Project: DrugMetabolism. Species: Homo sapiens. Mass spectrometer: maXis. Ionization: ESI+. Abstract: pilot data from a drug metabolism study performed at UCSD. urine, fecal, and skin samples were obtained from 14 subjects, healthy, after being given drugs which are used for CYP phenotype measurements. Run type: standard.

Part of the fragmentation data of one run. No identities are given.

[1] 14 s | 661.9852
# MZ;Relative (%)
90.976;5
191.082;4
226.953;12
255.974;3
294.960;7
339.061;5
349.029;8
378.890;3
393.968;5
430.855;4
442.854;5
450.907;5
480.826;7
494.842;3
507.827;3
527.828;4
529.188;5
578.702;4
588.812;6
602.779;5
622.014;7
622.045;10
623.008;3
659.840;4
659.982;100
661.986;25

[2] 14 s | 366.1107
# MZ;Relative (%)
185.042;62
203.054;100
204.057;5
295.983;3
366.110;56

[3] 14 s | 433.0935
# MZ;Relative (%)
90.055;17
165.013;11
185.043;6
189.006;10
195.008;7
203.052;15
216.973;8
267.042;11
277.001;13
289.006;8
296.078;7
339.846;5
347.027;8
365.065;16
365.104;100
366.104;18
418.778;5

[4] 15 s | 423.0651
# MZ;Relative (%)
185.051;7
203.053;34
261.042;9
279.038;4
291.036;6
321.049;7
365.109;100
366.122;18
381.839;4
388.136;7

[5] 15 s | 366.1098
# MZ;Relative (%)
185.044;35
186.047;3
203.053;100
204.061;4
216.972;8
226.011;2
234.984;2
300.113;3
366.109;55

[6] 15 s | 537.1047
# MZ;Relative (%)
163.064;13
172.985;17
194.993;12
225.036;15
230.024;13
277.000;16
308.980;8
328.978;11
349.864;7
355.037;11
357.862;8
365.104;100
366.117;18
367.095;8
375.091;11
424.978;9
427.047;8
445.940;5
446.064;7
519.065;5

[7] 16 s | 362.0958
# MZ;Relative (%)
91.038;5
127.040;6
140.022;7
145.050;15
147.054;9
161.033;5
163.061;13
182.039;6
184.974;5
185.043;58
198.109;9
200.049;8
203.052;100
207.102;5
208.913;3
209.023;6
209.053;10
221.068;6
236.977;6
249.031;5
254.114;8
257.012;11
281.070;8
291.097;4
296.998;6
326.138;6
351.049;8

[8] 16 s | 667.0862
# MZ;Relative (%)
226.957;4
325.111;7
373.000;5
383.945;4
396.854;4
416.940;3
419.055;5
440.791;5
478.895;7
536.731;8
546.847;3
590.019;8
604.891;4
606.872;8
621.820;4
621.960;10
622.026;100
623.038;26
636.861;5

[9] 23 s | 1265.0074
# MZ;Relative (%)
586.857;7
644.013;100
645.009;59
645.228;17
645.975;5
649.201;7
960.755;7
995.699;11
1014.760;10
1020.119;4
1024.220;8
1036.885;6
1061.188;5
1070.149;9
1096.311;7
1097.386;9
1196.659;8

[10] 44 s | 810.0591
# MZ;Relative (%)
120.866;3
189.008;3
189.040;100
190.039;14
207.021;3
207.049;2
211.019;9
282.928;3
388.008;2
450.992;3
459.887;4
480.003;3
510.935;2
540.856;2
563.005;2
575.050;2
598.942;2
620.009;3
644.014;23
645.003;7
648.785;2
666.903;3
709.905;2
741.774;2
770.906;2

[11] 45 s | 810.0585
# MZ;Relative (%)
189.038;100
190.043;10
192.073;3
211.018;20
212.024;6
306.848;7
314.774;4
402.894;7
415.018;5
448.872;3
466.893;5
537.038;5
576.762;4
591.102;10
603.754;3
608.946;5
612.851;5
642.905;7
644.011;26
671.326;6
675.993;5
700.039;4
710.825;4
730.955;5
790.919;5

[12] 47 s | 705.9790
# MZ;Relative (%)
644.011;100
645.016;12
646.016;5
705.977;11

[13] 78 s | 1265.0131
# MZ;Relative (%)
507.874;3
621.820;3
639.000;2
644.009;100
644.774;5
645.022;14
646.014;6
803.612;5
850.998;6
857.234;10
875.108;4
883.850;7
899.161;3
946.581;3
1043.071;4
1089.601;4
1131.497;4
1159.140;2
1183.645;5

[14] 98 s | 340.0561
# MZ;Relative (%)
144.988;13
219.208;9
223.882;9
235.007;11
240.977;8
253.003;9
253.024;16
257.989;10
266.978;14
271.000;7
271.033;7
271.977;15
281.026;16
287.344;9
289.045;13
297.993;6
299.031;72
300.034;9
315.006;8
315.993;8
316.969;8
317.043;100
322.049;8
330.973;5
331.991;9

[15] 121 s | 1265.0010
# MZ;Relative (%)
140.068;5
294.937;4
452.775;5
520.848;4
636.013;4
641.692;3
644.009;100
645.014;14
645.063;5
749.164;11
844.150;5
944.502;3
1002.149;6
1060.745;3
1086.543;7
1090.196;4
1170.829;4
1216.966;4

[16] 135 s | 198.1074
# MZ;Relative (%)
81.072;1
86.938;1
129.124;1
138.067;16
139.072;1
140.069;1
152.949;1
179.030;2
196.093;1
198.108;100

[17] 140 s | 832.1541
# MZ;Relative (%)
179.065;9
209.114;9
211.132;100
213.105;10
225.147;12
288.877;8
395.137;10
400.915;13
467.455;10
512.859;13
555.662;7
566.822;9
589.858;12
590.824;18
602.023;11
644.010;44
644.546;5
644.738;6
645.013;7
645.041;10
646.013;6
650.635;8
650.776;8
694.789;7
712.732;6
723.654;8
736.206;7
814.644;12
829.042;9

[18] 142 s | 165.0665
# MZ;Relative (%)
84.960;14
122.061;3
125.991;11
141.982;4
150.041;4
151.048;7
165.066;100

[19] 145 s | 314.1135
# MZ;Relative (%)
122.060;44
133.869;5
140.073;93
147.054;9
150.054;43
168.067;100
169.073;21
187.052;11
190.917;9
226.090;6
232.928;10
246.085;8
254.089;6
254.896;9
255.101;17
266.092;6
266.918;10
270.025;6
270.128;62
271.133;16
273.159;9
274.913;9
294.968;8
296.109;63
297.112;10
298.115;12
299.113;4
311.901;10
312.213;7
314.114;72

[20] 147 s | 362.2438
# MZ;Relative (%)
80.947;4
229.919;6
245.127;6
273.046;7
283.975;6
322.975;6
324.954;6
342.086;8
343.080;15
344.069;7
345.033;8
348.998;7
356.761;5
360.097;8
362.244;100

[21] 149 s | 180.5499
# MZ;Relative (%)
122.049;14
130.920;11
131.046;15
163.032;100
164.030;12
172.040;12
176.022;11
178.001;13

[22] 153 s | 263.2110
# MZ;Relative (%)
133.066;2
134.068;2
157.063;3
199.112;8
200.116;13
201.129;11
202.130;7
261.205;100
263.211;33

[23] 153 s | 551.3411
# MZ;Relative (%)
258.187;100
259.190;27
260.198;3
261.206;10
551.341;3

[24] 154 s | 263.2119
# MZ;Relative (%)
133.066;2
145.065;3
157.066;5
158.067;4
159.081;3
199.111;8
200.118;11
201.129;12
202.133;9
203.132;3
261.205;100
263.212;35

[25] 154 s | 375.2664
# MZ;Relative (%)
97.061;5
118.087;100
201.127;7
236.925;6
240.897;6
256.965;7
258.187;40
261.212;12
275.115;5
304.194;3
310.898;6
318.944;5
321.950;7

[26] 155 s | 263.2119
# MZ;Relative (%)
92.058;3
133.068;2
134.062;2
145.071;2
158.071;4
159.086;2
160.085;4
167.109;2
181.104;2
185.093;3
186.103;4
198.991;4
199.113;8
200.117;15
201.127;14
202.131;12
241.213;3
261.203;100
263.214;27

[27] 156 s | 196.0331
# MZ;Relative (%)
133.020;2
148.064;13
154.974;2
163.050;22
164.059;14
165.061;2
177.031;2
178.025;6
179.028;7
180.010;6
181.006;5
196.034;100

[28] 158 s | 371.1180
# MZ;Relative (%)
206.925;6
256.105;7
267.132;8
279.102;7
280.113;11
285.943;6
298.118;37
308.814;4
312.133;17
313.141;28
314.148;10
347.977;5
349.003;7
358.007;7
371.118;100

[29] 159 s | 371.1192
# MZ;Relative (%)
83.017;5
147.057;4
180.213;7
192.850;4
243.072;6
247.014;7
258.183;4
259.189;3
261.193;5
267.136;4
277.938;4
279.100;7
280.114;3
281.112;7
298.118;29
299.121;9
308.161;5
311.122;3
312.080;3
312.138;7
313.141;19
314.147;4
314.174;7
315.151;5
317.259;3
330.190;8
351.850;5
371.116;100

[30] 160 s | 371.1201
# MZ;Relative (%)
132.991;5
186.075;4
202.019;3
213.107;3
225.121;2
250.799;3
250.940;6
267.136;10
279.111;4
281.115;4
282.129;4
282.934;3
283.135;5
284.131;4
298.120;41
299.121;7
309.191;3
312.089;3
312.124;3
313.140;16
328.027;5
328.065;3
330.082;4
341.845;3
344.120;5
345.107;5
348.004;6
349.008;7
350.008;4
369.038;5
371.117;100

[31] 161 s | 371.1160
# MZ;Relative (%)
83.019;3
129.070;3
180.019;3
224.122;3
228.904;4
252.113;7
258.197;3
260.127;3
260.982;5
266.098;5
267.135;3
268.157;6
268.766;3
268.960;4
269.875;3
269.945;3
276.804;6
279.099;10
283.085;4
283.126;4
286.969;5
298.120;34
299.124;10
304.950;3
309.201;3
312.138;7
313.145;24
314.149;7
320.937;3
328.992;6
339.004;4
348.670;6
351.960;5
358.008;4
369.112;3
371.119;100

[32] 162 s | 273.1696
# MZ;Relative (%)
189.115;5
249.010;5
253.086;7
257.180;8
273.168;100

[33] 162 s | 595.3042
# MZ;Relative (%)
254.132;2
268.111;4
298.156;100
299.158;17
301.176;14
302.181;3

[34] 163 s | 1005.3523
# MZ;Relative (%)
298.154;14
355.069;8
363.089;6
384.099;19
490.650;7
516.611;8
517.862;8
562.763;5
622.712;8
638.228;10
643.977;12
648.533;6
671.222;7
706.202;9
708.206;100
708.731;6
709.209;30
710.208;40
711.234;39
712.226;21
714.234;8
715.762;14
723.513;6
766.688;12
780.547;8
826.692;8
871.790;5
877.494;12
878.081;6
948.850;9
951.064;10
962.659;5
1001.847;6
1005.356;10

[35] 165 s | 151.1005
# MZ;Relative (%)
108.081;2
120.079;2
121.089;10
122.099;3
135.071;2
136.077;80
137.080;4
151.100;100

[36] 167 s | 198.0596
# MZ;Relative (%)
91.020;2
137.075;1
147.073;2
150.094;2
151.099;2
152.899;1
155.091;3
164.021;1
165.026;6
165.076;2
180.049;60
181.054;15
196.103;2
198.061;100

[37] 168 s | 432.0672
# MZ;Relative (%)
114.067;6
123.072;4
151.097;10
188.064;11
205.029;6
214.879;9
221.031;7
247.137;7
252.055;7
254.820;9
255.119;9
286.912;5
292.096;8
298.926;8
305.892;9
328.115;54
329.121;17
330.112;18
331.111;10
332.129;8
350.102;25
350.887;7
351.111;6
352.108;100
353.127;22
354.108;5
355.139;6
359.115;5
371.125;5
373.905;6
391.916;7
413.201;6
432.068;88

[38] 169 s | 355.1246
# MZ;Relative (%)
80.947;6
145.899;6
149.072;28
158.928;8
183.055;5
191.030;5
207.095;8
212.012;10
220.941;6
224.123;7
240.026;5
250.958;6
266.121;5
267.103;8
278.132;5
280.144;6
281.118;17
282.123;40
282.312;8
283.123;29
285.002;6
285.148;12
294.121;4
296.084;6
296.136;16
297.149;83
298.148;22
299.155;6
300.242;4
328.896;5
330.105;6
355.126;100

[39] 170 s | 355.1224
# MZ;Relative (%)
120.077;3
149.077;14
150.076;3
162.081;6
163.074;2
165.094;3
236.857;3
245.037;2
254.125;4
266.134;5
267.133;3
268.143;5
280.109;2
281.111;5
282.122;24
284.133;2
293.150;4
296.141;11
297.147;32
298.155;11
299.128;3
300.164;2
326.899;2
328.112;4
355.124;100

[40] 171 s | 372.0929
# MZ;Relative (%)
157.968;40
188.070;26
190.085;53
196.842;19
221.035;29
228.158;30
250.900;37
253.766;31
276.933;37
277.167;31
298.983;29
299.070;41
301.054;39
312.131;16
313.146;52
314.104;64
315.110;36
326.084;28
326.933;25
328.062;36
348.000;27
348.702;53
348.998;38
354.062;23
354.088;32
355.079;23
360.422;30
372.096;100
